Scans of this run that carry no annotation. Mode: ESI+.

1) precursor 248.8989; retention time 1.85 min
big peaks, above 20% of base peak: 178.133 110.071
mid-size peaks, 5-20%: 204.081 187.093 176.084 157.079 149.109 146.058 131.048 130.063 102.052 96.079 93.046 88.051

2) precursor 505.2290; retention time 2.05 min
big peaks, above 20% of base peak: 245.113 233.128 229.154
mid-size peaks, 5-20%: 373.136 261.121 246.116 244.091 229.120 227.103 199.107 136.076 133.061 116.070
small peaks, below 5%: 102.056

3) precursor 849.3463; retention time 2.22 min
big peaks, above 20% of base peak: 849.346 588.250 491.216 475.167 375.187 358.160 262.104 245.077 242.151 231.097 229.154 217.081 182.044
mid-size peaks, 5-20%: 199.073

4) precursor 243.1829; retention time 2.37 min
big peaks, above 20% of base peak: 123.116 102.090
mid-size peaks, 5-20%: 184.169 129.106 128.106 121.064 110.070 95.086 84.080 81.070
small peaks, below 5%: 228.100 156.076 124.120 103.094

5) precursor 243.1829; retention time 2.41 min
big peaks, above 20% of base peak: 123.116 102.091
mid-size peaks, 5-20%: 184.167 128.106 124.118 103.095 95.084 84.081 81.069
small peaks, below 5%: 164.081 154.075 101.023 95.061 79.054

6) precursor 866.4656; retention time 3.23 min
big peaks, above 20% of base peak: 655.351 654.348 637.327 636.337 454.232 341.147 213.125
mid-size peaks, 5-20%: 866.463 626.353 541.265 455.234 426.236 358.174 227.103

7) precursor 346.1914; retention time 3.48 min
big peaks, above 20% of base peak: 253.094 225.099 208.072 164.081 156.077 116.070 110.071
mid-size peaks, 5-20%: 251.149 236.066 223.156 214.129 207.087 169.107 166.059

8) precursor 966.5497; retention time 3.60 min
big peaks, above 20% of base peak: 966.551 752.418
mid-size peaks, 5-20%: 853.469 753.422 734.410 651.373 538.286 421.284 326.209 308.198 215.139 213.123 211.144 183.149

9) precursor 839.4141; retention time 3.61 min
big peaks, above 20% of base peak: 644.331 643.329 594.324 496.277 397.209 369.213 365.220 337.224 326.206 284.125 230.115 213.124
mid-size peaks, 5-20%: 514.285 155.080

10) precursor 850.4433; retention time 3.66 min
big peaks, above 20% of base peak: 850.445 622.337 621.338 593.344 411.204 257.128 230.113 229.134 213.123 201.137
mid-size peaks, 5-20%: 360.192 349.223 326.207 258.131

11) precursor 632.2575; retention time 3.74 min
big peaks, above 20% of base peak: 229.098 184.077
mid-size peaks, 5-20%: 360.193 345.111 277.102 276.054 263.143 259.092 230.101 229.155 213.122 212.056 188.070 183.092

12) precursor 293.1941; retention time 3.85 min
big peaks, above 20% of base peak: 248.117 230.107 212.097 194.084 171.069
mid-size peaks, 5-20%: 239.100 232.068 231.112 213.100 189.082 183.148 175.060 155.088 111.054

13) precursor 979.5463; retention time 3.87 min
big peaks, above 20% of base peak: 654.345 326.208
mid-size peaks, 5-20%: 979.548 779.433 655.347 637.326 636.336 454.229 341.145 327.210 229.155
small peaks, below 5%: 626.351 358.171 227.100

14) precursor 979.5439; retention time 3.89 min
big peaks, above 20% of base peak: 654.345 326.207
mid-size peaks, 5-20%: 979.543 655.348 637.321 636.331 454.228 358.164 341.144 327.210 229.154
small peaks, below 5%: 779.427 523.249 342.146

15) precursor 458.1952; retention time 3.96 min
big peaks, above 20% of base peak: 360.189 263.136 229.154 154.047 116.069 110.071
mid-size peaks, 5-20%: 230.158 213.131 202.051 199.085 183.148 169.133 129.101 120.080

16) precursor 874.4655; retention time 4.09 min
big peaks, above 20% of base peak: 874.466 759.403 600.348 550.267 549.266 521.270 485.285 408.189 326.206 247.154 211.144
mid-size peaks, 5-20%: 275.150 229.156 134.071

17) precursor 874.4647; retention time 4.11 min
big peaks, above 20% of base peak: 874.460 759.403 600.343 550.271 549.265 521.273 485.284 408.187 275.149 217.134 213.122 211.144 183.147 134.071

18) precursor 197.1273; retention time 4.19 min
big peaks, above 20% of base peak: 186.037 182.083 181.077 174.032 173.028 154.068 100.075
mid-size peaks, 5-20%: 197.129 169.072 130.066 124.113 119.052 98.071 98.058

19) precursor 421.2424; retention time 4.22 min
big peaks, above 20% of base peak: 323.154 251.134 215.139 207.114 205.128 151.123 120.080 116.069 110.071
mid-size peaks, 5-20%: 238.995 191.079 184.069 158.099 129.101

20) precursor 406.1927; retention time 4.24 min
big peaks, above 20% of base peak: 406.194 307.125 266.165 245.096 199.087
mid-size peaks, 5-20%: 308.125 255.110 246.097 237.119 210.070 165.062 163.089 120.080 114.035

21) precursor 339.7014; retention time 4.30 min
big peaks, above 20% of base peak: 212.117 195.090 116.069 110.070
mid-size peaks, 5-20%: 325.194 303.121 255.105 213.120 212.084 188.143 186.107 185.071 166.123 157.973

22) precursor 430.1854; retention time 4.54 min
big peaks, above 20% of base peak: 430.185 395.195 394.695 394.194 345.663 319.152 310.146 301.142 300.137 272.131
mid-size peaks, 5-20%: 385.188 276.121 254.211 228.081

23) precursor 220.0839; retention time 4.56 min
big peaks, above 20% of base peak: 159.054 147.064 146.060 130.066 128.050
mid-size peaks, 5-20%: 164.115 157.084 136.929 124.853 123.081 109.022 107.018 103.055 97.988

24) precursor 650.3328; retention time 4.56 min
big peaks, above 20% of base peak: 588.634 485.203 414.158 327.129 251.156 244.127 213.123 213.088 187.109 185.088 120.083 116.073 110.069 102.054

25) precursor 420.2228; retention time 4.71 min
big peaks, above 20% of base peak: 204.123 148.061 136.062
mid-size peaks, 5-20%: 420.224 234.189 233.188 205.133 187.108 183.030 149.066 141.063 137.063 130.088 110.070

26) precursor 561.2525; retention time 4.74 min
big peaks, above 20% of base peak: 561.250 526.271 525.766 525.260 475.718 447.189 441.211 430.188 391.677 381.667 373.177 216.097 136.076 112.074

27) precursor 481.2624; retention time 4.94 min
big peaks, above 20% of base peak: 481.264 188.070
mid-size peaks, 5-20%: 408.178 359.085 318.137 300.129 186.108 167.021 165.102 136.076 130.071 120.082 110.069 86.063

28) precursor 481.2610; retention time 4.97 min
big peaks, above 20% of base peak: 481.261
mid-size peaks, 5-20%: 431.102 318.073 287.020 279.201 272.043 235.150 227.077 202.056 172.098 118.064 110.071 87.041 84.048

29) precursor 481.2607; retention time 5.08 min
big peaks, above 20% of base peak: 481.262
mid-size peaks, 5-20%: 398.134 394.201 367.184 284.907 281.011 265.980 261.055 233.187 215.108 204.994 192.059 179.990 110.072

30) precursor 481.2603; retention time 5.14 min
big peaks, above 20% of base peak: 481.260
mid-size peaks, 5-20%: 360.662 298.173 295.700 231.124 212.061 194.094 188.079 172.099 148.031 129.100 120.078 109.066 55.962

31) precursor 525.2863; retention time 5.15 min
big peaks, above 20% of base peak: 525.290
mid-size peaks, 5-20%: 457.247 387.712 368.175 365.099 319.073 305.150 268.123 266.125 253.227 164.087 130.087 116.066 111.060

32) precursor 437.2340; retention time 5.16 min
big peaks, above 20% of base peak: 437.235 280.145
mid-size peaks, 5-20%: 223.120 213.062 182.098 178.999 172.093 167.061 147.128 146.060 136.074 130.083 124.049 95.065

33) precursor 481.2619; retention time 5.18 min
big peaks, above 20% of base peak: 481.261
mid-size peaks, 5-20%: 336.157 325.124 323.263 317.088 312.110 259.116 254.101 253.107 249.147 231.127 172.095 130.088 103.099

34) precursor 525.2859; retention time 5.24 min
big peaks, above 20% of base peak: 525.287
mid-size peaks, 5-20%: 331.214 291.089 249.112 249.084 248.974 226.066 219.159 211.034 204.121 133.088 124.077 112.080 110.081

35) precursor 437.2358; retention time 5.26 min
big peaks, above 20% of base peak: 437.236 129.109
mid-size peaks, 5-20%: 415.979 343.174 274.021 233.186 224.026 175.201 166.069 144.046 110.069 102.058 84.080 76.960

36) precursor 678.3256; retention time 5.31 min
big peaks, above 20% of base peak: 450.176 353.124 326.207 326.133 325.130 211.145 183.149
mid-size peaks, 5-20%: 354.128 329.149 327.211 258.051 240.041 229.154 184.152

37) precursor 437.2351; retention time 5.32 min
big peaks, above 20% of base peak: 437.234 234.190
mid-size peaks, 5-20%: 391.196 287.155 257.193 233.191 215.050 206.111 188.069 172.095 160.993 157.075 126.090 91.057

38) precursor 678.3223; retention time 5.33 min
big peaks, above 20% of base peak: 353.123 325.129 258.051 229.155 211.143 183.149
mid-size peaks, 5-20%: 450.177 360.190 327.209 326.130 184.153 157.055 137.038 132.126

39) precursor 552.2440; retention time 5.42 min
big peaks, above 20% of base peak: 308.140 296.108 281.146 280.145 215.138
mid-size peaks, 5-20%: 403.079 348.086 339.993 326.207 304.137 229.152 203.108 185.073 177.956

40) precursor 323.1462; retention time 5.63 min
big peaks, above 20% of base peak: 323.145 308.032 290.020 278.019 251.124
mid-size peaks, 5-20%: 321.231 303.127 260.009 252.126 245.994 227.983 224.098 186.013 185.033

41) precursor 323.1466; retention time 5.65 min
big peaks, above 20% of base peak: 323.145 308.033 290.021 260.012 251.124 227.984
mid-size peaks, 5-20%: 281.081 278.022 246.008 230.003 215.033 203.089 199.993 82.079

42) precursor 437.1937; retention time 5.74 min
big peaks, above 20% of base peak: 437.194
mid-size peaks, 5-20%: 381.149 348.085 318.147 295.071 276.152 221.067 217.051 216.139 172.097 152.110 151.050 135.081 120.087

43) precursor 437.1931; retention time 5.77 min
big peaks, above 20% of base peak: 437.195 435.306 347.107 281.184 258.115 251.120 228.962 189.128 170.014 146.991 136.927 136.035 106.064 87.041

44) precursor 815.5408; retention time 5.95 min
big peaks, above 20% of base peak: 402.340 401.336 383.325 365.316 115.086
mid-size peaks, 5-20%: 384.321 366.315 157.096 116.088
small peaks, below 5%: 437.194 403.344 399.337 141.065 133.095

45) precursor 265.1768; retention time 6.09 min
big peaks, above 20% of base peak: 185.072 167.060 140.050
mid-size peaks, 5-20%: 263.090 224.128 195.933 194.097 183.081 168.064 158.997 141.054 114.950 113.089 101.064

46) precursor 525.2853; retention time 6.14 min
big peaks, above 20% of base peak: 525.287
mid-size peaks, 5-20%: 439.497 438.118 379.017 313.112 301.139 292.044 267.099 240.134 234.129 207.054 175.072 173.101 116.075

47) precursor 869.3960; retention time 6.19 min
big peaks, above 20% of base peak: 869.393 449.099 432.089 431.087 359.104 341.090
mid-size peaks, 5-20%: 851.377 797.414 713.396 439.309 421.296 413.080 360.107 342.092

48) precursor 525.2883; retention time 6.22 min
big peaks, above 20% of base peak: 525.287
mid-size peaks, 5-20%: 406.863 398.156 389.081 344.149 338.110 337.103 334.121 308.004 276.074 257.133 180.073 118.052 82.052

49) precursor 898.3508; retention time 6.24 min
big peaks, above 20% of base peak: 898.347 742.341 461.043 460.038 442.031 397.034 389.062 388.057 370.045 355.057 354.050 308.045 271.038
mid-size peaks, 5-20%: 478.046

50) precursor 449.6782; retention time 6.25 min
big peaks, above 20% of base peak: 435.223 433.266 365.251 364.245 215.101 212.005 158.078 98.046
mid-size peaks, 5-20%: 447.287 304.072 304.036 268.964 212.963 100.091

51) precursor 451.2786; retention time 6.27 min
big peaks, above 20% of base peak: 451.278 364.246 172.100
mid-size peaks, 5-20%: 433.267 385.239 341.241 316.201 258.001 255.081 192.928 182.079 174.943 138.973 130.087

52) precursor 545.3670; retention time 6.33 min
big peaks, above 20% of base peak: 545.367
mid-size peaks, 5-20%: 466.709 458.241 425.963 425.143 353.160 335.150 323.158 312.124 301.179 268.117 265.133 172.097 86.096

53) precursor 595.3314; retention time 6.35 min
big peaks, above 20% of base peak: 353.165 336.160 335.154 317.145
mid-size peaks, 5-20%: 595.329 539.264 525.295 405.173 354.168 323.160 302.179 279.092 243.126 86.109

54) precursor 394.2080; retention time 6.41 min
big peaks, above 20% of base peak: 379.317 353.162 291.032 224.167 192.015 188.012 185.012 168.032 167.075 159.009 147.044 142.994 120.955 111.114

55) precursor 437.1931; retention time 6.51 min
big peaks, above 20% of base peak: 437.191 424.307 363.840 303.118 291.164 286.159 260.048 205.207 172.097 159.024 97.064 86.058
mid-size peaks, 5-20%: 187.072 128.988

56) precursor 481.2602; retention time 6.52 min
big peaks, above 20% of base peak: 481.262
mid-size peaks, 5-20%: 386.675 385.781 287.149 263.121 260.067 254.106 252.124 247.121 186.112 181.972 173.100 172.096 119.083

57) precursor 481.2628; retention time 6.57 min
big peaks, above 20% of base peak: 481.260 479.203
mid-size peaks, 5-20%: 463.194 380.998 351.976 264.167 249.107 248.962 213.958 199.045 183.113 172.094 156.083 136.062

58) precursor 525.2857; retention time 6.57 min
big peaks, above 20% of base peak: 525.288
mid-size peaks, 5-20%: 523.318 372.068 337.235 331.774 329.202 329.158 323.156 267.171 183.108 172.098 137.134 118.927 101.060

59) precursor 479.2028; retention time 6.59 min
big peaks, above 20% of base peak: 479.201 414.663 365.119 337.133 265.215 261.127 260.170 242.184 176.987 172.096 167.082 136.062 130.090 90.976

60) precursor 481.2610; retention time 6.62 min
big peaks, above 20% of base peak: 481.262
mid-size peaks, 5-20%: 379.130 363.791 322.220 313.038 271.113 256.012 255.125 254.102 172.097 164.009 158.082 155.046 99.082

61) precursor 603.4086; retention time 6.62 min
big peaks, above 20% of base peak: 603.406
mid-size peaks, 5-20%: 172.094
small peaks, below 5%: 588.636 583.487 537.195 387.207 371.217 345.138 337.271 337.118 284.098 279.025 278.129 253.075

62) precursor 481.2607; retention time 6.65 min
big peaks, above 20% of base peak: 481.262
mid-size peaks, 5-20%: 423.125 417.781 351.983 351.200 302.033 256.948 254.099 203.956 191.994 191.142 172.099 158.079 109.102

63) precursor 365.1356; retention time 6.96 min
big peaks, above 20% of base peak: 365.135 325.214 297.189 257.139 241.129 156.078 131.000
mid-size peaks, 5-20%: 327.141 321.086 305.272 272.102 193.961 160.119 95.086

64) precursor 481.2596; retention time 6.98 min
big peaks, above 20% of base peak: 481.260
mid-size peaks, 5-20%: 479.397 479.257 479.049 466.189 407.147 291.176 267.134 254.096 190.135 172.094 148.979 136.086 88.111

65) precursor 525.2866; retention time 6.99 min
big peaks, above 20% of base peak: 525.286
mid-size peaks, 5-20%: 461.950 395.128 393.814 391.187 343.174 335.256 311.716 301.164 263.082 229.025 216.097 214.880 139.119

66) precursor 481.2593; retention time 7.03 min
big peaks, above 20% of base peak: 481.261
mid-size peaks, 5-20%: 457.270 323.194 299.196 271.096 219.079 217.106 199.095 184.107 173.029 172.097 167.916 130.082 119.085

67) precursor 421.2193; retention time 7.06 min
big peaks, above 20% of base peak: 421.218
mid-size peaks, 5-20%: 419.297 419.177 405.164 349.201 335.206 255.077 234.174 224.133 164.937 143.086 133.997 130.089 91.053

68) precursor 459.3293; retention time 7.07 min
big peaks, above 20% of base peak: 459.329
small peaks, below 5%: 457.239 448.293 447.300 429.254 389.258 367.195 313.203 261.129 248.092 209.110 198.010 181.037 133.083

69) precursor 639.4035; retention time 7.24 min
big peaks, above 20% of base peak: 639.404
mid-size peaks, 5-20%: 623.384 569.311 443.238 406.241 395.219 388.243 371.159 359.219 319.130 297.074 281.687 267.118 216.922

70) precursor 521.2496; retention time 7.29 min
big peaks, above 20% of base peak: 521.251
mid-size peaks, 5-20%: 519.328 172.096
small peaks, below 5%: 519.232 389.214 387.172 302.212 263.208 249.108 222.126 198.966 133.069 119.083 89.060

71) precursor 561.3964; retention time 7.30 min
big peaks, above 20% of base peak: 561.397
small peaks, below 5%: 559.373 540.023 537.651 471.276 402.277 382.796 312.138 253.949 215.076 198.033 184.077 172.008 159.033

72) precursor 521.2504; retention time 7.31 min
big peaks, above 20% of base peak: 521.249 519.372 518.374 172.099
mid-size peaks, 5-20%: 519.236 459.808 387.166 301.142 289.258 254.101 207.031 166.957 144.957 138.990

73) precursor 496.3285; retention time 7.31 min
big peaks, above 20% of base peak: 496.329
mid-size peaks, 5-20%: 479.253 474.752 433.247 425.233 355.212 272.165 269.185 268.115 255.131 220.934 140.141 119.084 89.062

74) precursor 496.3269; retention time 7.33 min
big peaks, above 20% of base peak: 496.328
mid-size peaks, 5-20%: 393.148 378.863 357.235 308.231 249.121 239.125 231.121 203.111 192.836 135.074 120.087 119.084 105.072

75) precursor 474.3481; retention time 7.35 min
big peaks, above 20% of base peak: 474.346 87.045
mid-size peaks, 5-20%: 416.137 392.057 304.148 302.002 301.080 283.104 256.104 255.103 235.121 117.107 100.083 83.972

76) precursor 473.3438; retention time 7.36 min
big peaks, above 20% of base peak: 473.345
mid-size peaks, 5-20%: 173.132
small peaks, below 5%: 416.274 393.115 349.292 330.844 231.085 218.154 195.087 150.065 128.071 102.052 99.084 80.059

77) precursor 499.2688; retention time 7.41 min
big peaks, above 20% of base peak: 119.085
mid-size peaks, 5-20%: 497.227 496.331 303.192 301.133 172.096 135.079 133.086 133.064 121.098 120.087 107.085 103.057
small peaks, below 5%: 379.060

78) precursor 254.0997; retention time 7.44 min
big peaks, above 20% of base peak: 213.037 185.096 172.095 143.085 131.083 87.044
mid-size peaks, 5-20%: 214.043 184.030 174.139 139.995 114.969 112.991 97.066 88.044

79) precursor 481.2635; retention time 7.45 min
big peaks, above 20% of base peak: 481.263
mid-size peaks, 5-20%: 479.270 478.419 421.264 371.911 310.304 269.047 253.116 236.972 212.093 206.231 137.131 109.104 105.029

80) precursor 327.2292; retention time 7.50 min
big peaks, above 20% of base peak: 327.229
mid-size peaks, 5-20%: 287.958 281.178 209.001 192.001 186.228 177.164 164.931 139.995 136.125 121.098 116.971 107.089 86.095

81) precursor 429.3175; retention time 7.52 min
big peaks, above 20% of base peak: 429.317
mid-size peaks, 5-20%: 238.112 182.074 174.996 115.072
small peaks, below 5%: 414.272 405.117 342.188 241.044 231.221 209.107 144.070 98.979 89.062

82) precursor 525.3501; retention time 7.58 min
big peaks, above 20% of base peak: 525.349
mid-size peaks, 5-20%: 447.285 172.097
small peaks, below 5%: 523.758 523.513 523.272 402.134 331.212 313.195 285.205 254.100 209.118 184.886 99.080

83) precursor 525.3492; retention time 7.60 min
big peaks, above 20% of base peak: 525.350
mid-size peaks, 5-20%: 389.255 301.148 90.978
small peaks, below 5%: 523.272 476.821 315.184 313.199 297.241 286.008 252.125 195.237 159.100 158.077

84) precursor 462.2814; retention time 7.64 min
big peaks, above 20% of base peak: 462.283 402.265 350.161 290.138 226.144 208.131 181.125
mid-size peaks, 5-20%: 343.220 321.239 291.135 237.184 227.155 190.124 184.894

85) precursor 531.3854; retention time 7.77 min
big peaks, above 20% of base peak: 531.385
mid-size peaks, 5-20%: 349.184 320.254 283.088 281.121 269.949 262.928 254.101 249.151 200.953 191.181 186.996 148.123 116.076

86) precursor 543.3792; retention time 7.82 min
big peaks, above 20% of base peak: 506.342 505.334 487.327 448.306 447.292 429.291 390.256 389.250 332.214 331.214 313.200 117.089
mid-size peaks, 5-20%: 483.323 371.242

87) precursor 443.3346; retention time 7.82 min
big peaks, above 20% of base peak: 443.333
mid-size peaks, 5-20%: 261.131 184.955 172.097 149.092
small peaks, below 5%: 325.160 249.056 220.887 182.960 163.050 153.068 149.020 130.089 95.086

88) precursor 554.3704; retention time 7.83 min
big peaks, above 20% of base peak: 554.370
small peaks, below 5%: 551.880 448.296 447.291 389.246 331.216 308.156 245.048 224.125 218.994 191.102 157.986 152.039 150.989

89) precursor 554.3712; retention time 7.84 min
big peaks, above 20% of base peak: 554.372
small peaks, below 5%: 552.353 531.361 389.253 331.220 327.228 308.148 280.153 272.158 199.027 175.131 172.101 155.079 95.086

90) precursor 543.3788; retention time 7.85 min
big peaks, above 20% of base peak: 505.333 487.327 448.304 447.293 389.252 371.239 331.211 313.196 255.158 172.094 157.121 118.094 117.092 88.048

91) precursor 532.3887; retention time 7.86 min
big peaks, above 20% of base peak: 532.389 331.221 305.248 276.709 254.101 249.179 221.150 190.119 175.137 157.125 155.074 115.073 99.081 87.043

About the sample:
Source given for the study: environmental samples
MS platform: maXis
Preparation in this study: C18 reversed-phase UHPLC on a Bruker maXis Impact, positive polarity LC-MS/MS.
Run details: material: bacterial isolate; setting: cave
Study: Cave Bacteria Metabolic Profiling
Keywords: Cave Bacteria
MassIVE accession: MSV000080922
